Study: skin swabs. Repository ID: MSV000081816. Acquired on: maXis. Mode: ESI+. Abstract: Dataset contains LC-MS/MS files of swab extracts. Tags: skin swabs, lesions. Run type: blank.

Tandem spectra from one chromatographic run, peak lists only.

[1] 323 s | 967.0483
177.9824:8 229.9184:6 259.9337:10 320.9121:6 378.1216:7 398.9829:10 420.6857:6 453.9673:8 677.9929:7 769.9926:6 789.9857:14 905.6641:7 922.0017:100 924.0097:7

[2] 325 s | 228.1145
96.0825:100 133.9726:68 163.9622:13 204.9630:45 211.1167:67 211.2074:50 219.9659:16

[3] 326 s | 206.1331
124.0748:75 128.0026:83 170.1234:100 188.1282:67

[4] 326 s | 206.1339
102.0534:7 152.1041:4 163.9358:7 170.1145:11 184.9802:6 189.1968:4 206.1361:100

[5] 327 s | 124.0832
124.0350:30 124.0892:100

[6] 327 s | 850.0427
182.0472:15 228.1216:16 299.9253:19 392.0450:20 435.0335:25 469.9321:19 626.9705:17 631.9804:16 689.0093:14 765.8525:15 770.1329:15 774.8456:13 800.9991:14 807.9888:100

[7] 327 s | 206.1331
103.0780:42 169.9704:20 188.1267:100

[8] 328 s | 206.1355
80.9459:6 102.0523:21 142.0917:6 147.0433:7 183.1678:6 187.1177:4 187.9987:7 188.1283:13 206.1370:100

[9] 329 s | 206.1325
84.0427:4 102.0547:25 170.1171:13 171.1205:16 187.0251:15 188.1275:100 188.8382:11

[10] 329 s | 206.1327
102.0564:23 126.0915:21 170.1021:34 188.1275:100 189.1463:38

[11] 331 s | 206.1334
80.9449:29 99.9852:54 119.0852:53 125.9901:36 158.1210:48 165.1088:37 170.1120:100 188.1362:49

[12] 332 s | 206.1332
84.9609:11 130.1246:10 170.1127:4 188.1260:20 199.9962:8 206.1362:100

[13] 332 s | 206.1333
76.0731:39 102.0574:59 103.0735:79 125.9940:100 160.1364:65 170.1116:61 188.1262:62

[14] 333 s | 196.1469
87.0632:30 115.9624:13 155.1272:23 156.1157:22 173.1365:60 174.1387:17 196.1492:100

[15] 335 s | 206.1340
103.0544:5 165.0896:6 188.1253:15 206.1377:100

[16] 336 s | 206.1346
76.0730:6 124.0764:6 125.0572:7 170.1175:6 171.1214:7 188.1270:13 201.8849:4 206.1372:100

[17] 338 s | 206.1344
76.0746:53 170.1145:89 188.1279:100

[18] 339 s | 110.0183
77.9704:15 87.0032:100 90.0097:26 98.0091:22 99.0117:20

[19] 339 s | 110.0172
87.0038:33 89.0065:46 90.0038:41 99.0117:100

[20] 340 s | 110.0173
86.9053:69 98.0150:71 110.0173:100

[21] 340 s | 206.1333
114.1258:55 117.0910:90 187.9047:54 188.1315:100 189.1219:12

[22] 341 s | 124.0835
116.6109:5 124.0858:100

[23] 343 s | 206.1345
95.0467:9 117.9355:13 163.9595:11 170.1214:12 188.1268:25 206.1370:100

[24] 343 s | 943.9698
93.0459:47 120.0810:54 228.1225:100 245.1256:36 370.6893:37 376.6651:30 616.9404:30 665.4445:29 719.0024:30 772.4910:37 776.4114:35 810.4565:49 881.8747:44 889.3584:86

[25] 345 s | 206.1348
84.9580:31 135.0760:6 153.0871:21 165.9343:25 170.0957:12 188.1243:100

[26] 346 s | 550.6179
115.9600:52 168.8620:100 176.9564:50 181.8976:72 188.1273:63 199.0015:58 228.1226:84 261.7932:65 365.0895:52 425.0733:45 512.0406:47 519.0128:94 526.9857:53 527.4992:50

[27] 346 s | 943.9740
104.0497:16 208.0893:16 334.9538:16 342.1659:15 413.0927:20 522.7431:16 597.0549:16 656.2677:15 801.4102:23 846.4432:16 884.1114:22 904.0002:17 922.8555:18 943.9804:100

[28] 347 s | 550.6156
228.1505:44 229.9204:31 239.1698:50 298.3564:59 321.9231:33 388.0383:57 414.9667:38 493.0422:45 510.2694:49 519.5327:69 526.9820:38 527.5002:100 530.4961:48 548.3688:48

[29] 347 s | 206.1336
84.9583:34 102.0538:30 148.0856:36 170.1172:100 188.1308:44

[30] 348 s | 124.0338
95.9537:52 124.0347:100

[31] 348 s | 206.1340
76.0786:10 113.0628:11 124.0831:9 154.9967:5 188.1290:21 189.1257:6 189.9617:7 206.1375:100

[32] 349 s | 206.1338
80.9476:38 102.0578:41 142.1181:29 143.0963:46 143.9988:39 163.0727:47 170.1182:100 188.1321:58

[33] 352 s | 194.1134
135.0416:68 151.9798:100 153.9496:34

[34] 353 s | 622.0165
228.9072:11 248.0047:9 248.9272:17 291.9403:12 306.7528:9 309.9500:10 331.9285:10 331.9599:8 353.9498:10 432.9431:14 475.0141:9 475.9819:20 513.9402:11 622.0226:100

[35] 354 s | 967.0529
190.0220:10 311.1163:9 368.1959:10 371.2252:8 493.9346:9 512.0309:10 556.2909:9 566.2449:8 679.9827:8 714.9263:12 789.9880:15 828.9827:11 922.0004:100 923.0172:28

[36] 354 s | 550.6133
113.9644:100 117.9949:69 280.0108:89 304.8653:55 328.7710:51 348.0616:71 411.0005:84 421.1427:95 483.8534:79 489.1382:40 494.1533:20 525.8730:71 527.0005:96

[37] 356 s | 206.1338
76.0785:12 95.0546:11 102.0549:11 163.0425:10 163.0922:12 170.1136:5 188.1295:10 189.0866:9 206.1358:100

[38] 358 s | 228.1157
162.9986:96 167.1405:85 168.9171:85 186.9526:100

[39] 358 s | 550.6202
228.1247:100 305.2118:61 306.2264:39 312.0184:58 360.7941:58 366.1372:45 372.1616:47 430.9256:83 441.8786:40 472.0751:38 472.2612:33 509.9946:62 527.0132:78 539.4817:61

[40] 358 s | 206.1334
143.9916:100 170.1165:72

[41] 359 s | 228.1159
83.0189:8 170.9120:6 186.9527:11 186.9894:22 211.1197:20 228.1185:100

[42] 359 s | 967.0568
228.1259:17 433.9406:18 453.9338:14 460.6817:15 468.9950:15 585.8767:14 678.0102:13 757.7272:16 922.0059:100 922.0913:37 922.9997:23 925.0266:13 925.9552:14 949.7100:16

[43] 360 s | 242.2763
109.1016:100 166.9133:100

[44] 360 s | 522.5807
200.9517:61 226.9714:52 235.9679:65 277.9652:93 299.0856:67 299.3465:53 312.9486:50 340.3095:36 348.7384:52 394.7316:48 397.8963:49 459.1598:100 498.5109:55 504.2100:87

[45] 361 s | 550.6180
228.1212:68 256.8309:39 266.0105:100 291.8314:62 298.3448:34 324.2458:39 351.1363:46 374.0854:59 431.5035:78 433.9354:72 469.4438:54 470.4721:39 507.8775:42 526.0032:57

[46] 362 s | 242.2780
198.1032:6 215.9940:6 223.9455:5 242.2817:100

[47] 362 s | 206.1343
102.0528:13 170.1164:4 188.1275:15 206.1365:100

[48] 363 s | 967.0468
125.0331:13 177.9881:14 315.1550:9 319.9386:14 362.9695:11 552.7959:8 553.7684:13 662.5185:11 671.8466:16 677.9797:15 796.0580:9 904.6242:12 922.0051:100 923.0165:17

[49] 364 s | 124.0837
102.0345:94 113.9597:100 115.9650:86

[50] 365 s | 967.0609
153.0655:16 183.0859:15 228.1233:18 285.1625:14 304.8653:16 321.9436:19 373.9362:17 383.1635:18 443.7140:17 565.9485:13 566.9490:18 922.0069:100 923.0094:15 942.9238:15

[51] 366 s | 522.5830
287.1883:39 298.3483:100 403.8019:33 442.7113:61 481.0656:72 497.7930:59

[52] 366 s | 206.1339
105.0993:7 127.7468:6 188.1267:11 206.1371:100

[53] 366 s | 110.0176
78.9993:39 82.9972:49 87.0035:100 90.0042:38 97.0302:23 98.0174:52 99.0146:51 110.0187:82

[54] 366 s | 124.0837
102.9550:8 109.9401:23 124.0848:100

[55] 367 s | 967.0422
226.1103:13 228.1191:16 265.1099:13 312.7530:16 398.1556:17 518.7585:11 541.5769:12 677.9824:13 864.2816:13 886.0255:18 915.8018:21 922.0190:100 923.0136:52 949.0581:13

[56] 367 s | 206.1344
76.0759:25 103.0747:5 149.0735:7 152.1018:2 158.1106:3 170.1178:8 180.1267:7 187.0737:9 188.1305:18 206.1382:100

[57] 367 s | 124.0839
84.0453:17 124.0874:100

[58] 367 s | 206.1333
170.1035:100 171.1164:72 188.1308:58

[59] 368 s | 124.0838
106.9140:14 113.9633:7 115.9642:12 124.0867:100

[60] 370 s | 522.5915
208.0945:8 228.0911:8 228.1211:13 229.1224:5 298.3401:10 337.9958:10 375.2271:8 407.8924:8 467.8762:7 488.0436:7 506.0771:11 507.9793:14 522.5980:100

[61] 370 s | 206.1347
77.0789:15 124.8672:4 125.0657:14 170.1169:10 187.1105:14 188.1283:17 194.9509:17 206.1379:100

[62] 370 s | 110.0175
88.5088:12 89.5061:44 97.5119:9 98.5108:100 99.5113:20 101.4376:5 110.0156:12

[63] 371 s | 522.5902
214.9131:100 228.1160:43 298.3401:45 377.9329:18 384.8419:54 498.0071:53 504.2867:40

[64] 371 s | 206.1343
76.0761:63 102.0542:94 188.1284:100

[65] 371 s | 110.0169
87.0018:10 90.0213:7 96.0056:55 99.0127:69 110.0202:100

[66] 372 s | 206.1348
102.0516:16 170.1196:8 188.0750:12 189.1453:11 206.1373:100

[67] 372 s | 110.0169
82.9957:30 87.0033:13 90.0078:25 110.0194:100

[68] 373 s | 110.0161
77.9977:55 98.0144:81 110.0176:100

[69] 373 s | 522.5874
234.9796:8 249.9103:4 250.9465:9 270.3116:9 296.1909:3 395.3163:8 439.6550:5 440.9770:14 484.1327:5 502.9051:10 503.7724:8 507.4095:9 522.5948:100

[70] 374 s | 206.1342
82.0233:12 102.0527:8 148.0816:8 163.0562:8 170.1239:13 206.1369:100

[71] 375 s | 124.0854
107.0580:15 113.9602:11 124.0844:100

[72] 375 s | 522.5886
191.1070:7 228.1201:9 258.8353:6 270.3169:20 296.9608:7 384.9373:7 417.1733:9 422.8110:14 444.3327:8 456.0972:6 464.0499:8 466.7560:6 484.1873:5 522.5948:100

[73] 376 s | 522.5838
199.9746:66 213.8715:41 270.3129:45 298.3468:100 340.9929:40 421.8948:30 461.7870:64 463.2795:46 474.1816:48 480.0528:43 481.1101:41 487.9860:32 492.0394:41 519.6205:45

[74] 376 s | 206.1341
141.0657:82 152.1063:90 162.1125:100 170.1159:100 188.1276:82 189.1280:57

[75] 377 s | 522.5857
298.3463:29 299.3456:37 314.7801:21 398.3176:37 425.9496:36 444.8834:31 498.5016:100

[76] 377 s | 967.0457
207.0335:19 300.0171:18 341.2462:9 401.2608:12 516.9957:14 614.9328:10 855.4656:7 868.9212:10 901.9395:8 921.9512:10 922.0035:100 923.0031:22 925.9381:9 929.1010:11

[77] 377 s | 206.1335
76.0965:13 95.0518:9 102.0536:9 188.1275:15 189.1362:8 206.1355:100

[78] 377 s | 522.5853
221.1491:4 257.1198:11 321.7343:6 342.0253:9 440.8740:11 464.1389:4 501.9328:8 509.9877:15 521.0814:7 522.5906:100

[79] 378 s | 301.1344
80.9477:20 172.9597:17 198.0774:17 210.0255:23 223.1418:4 257.2808:17 280.2084:21 281.2434:13 301.1364:100

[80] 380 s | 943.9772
306.7654:20 337.1812:25 375.0013:21 381.8815:18 384.8576:18 472.0307:23 633.0394:18 646.7405:19 707.7476:21 755.4933:14 785.8666:17 871.7433:15 876.4590:16 943.9911:100

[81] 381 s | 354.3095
92.9012:29 99.0606:27 228.1192:44 282.0358:20 313.2967:20 315.1786:11 317.0128:17 331.3016:100 333.1943:16 333.2233:7 333.2729:18 350.8318:19

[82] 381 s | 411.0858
153.1627:26 214.0446:16 228.1076:25 246.8967:17 295.1878:15 304.0470:15 327.1763:14 340.8261:3 341.9788:14 353.8192:12 354.2738:10 385.9185:14 393.3214:17 411.0893:100

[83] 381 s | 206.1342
94.0637:10 102.0756:9 125.9812:14 189.0835:5 206.1363:100

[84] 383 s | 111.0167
86.9930:55 90.0084:100

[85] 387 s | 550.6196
189.9467:2 234.0006:2 289.1690:2 298.3529:3 299.3537:4 320.9491:2 396.9555:2 432.7838:2 506.9186:2 526.9822:2 528.9858:2 536.9934:2 539.4979:2 550.6260:100

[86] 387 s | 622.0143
222.2140:70 248.8792:69 289.9427:71 325.0515:67 329.9488:94 349.9593:77 393.7771:77 415.9814:71 458.2722:87 475.9890:100 477.9869:72 519.3701:86 548.5732:69 619.3300:72

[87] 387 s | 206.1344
170.1226:8 187.1129:6 188.1065:11 206.1373:100

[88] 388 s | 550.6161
115.9624:22 208.0943:22 228.1183:26 270.1454:24 298.3425:100 299.3394:19 308.8415:20 317.9620:23 342.9265:19 383.1659:21 438.7696:24 512.3152:47 525.6644:20 526.9977:20

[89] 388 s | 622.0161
106.0249:48 208.9629:40 329.9606:34 336.0212:53 393.9637:40 402.6810:46 418.9947:46 429.9906:42 507.9629:50 518.9175:54 537.0928:41 540.0004:100 557.7002:36 620.4572:51

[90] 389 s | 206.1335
76.0761:100 188.1264:93

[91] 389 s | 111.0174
99.0095:100 111.0178:33
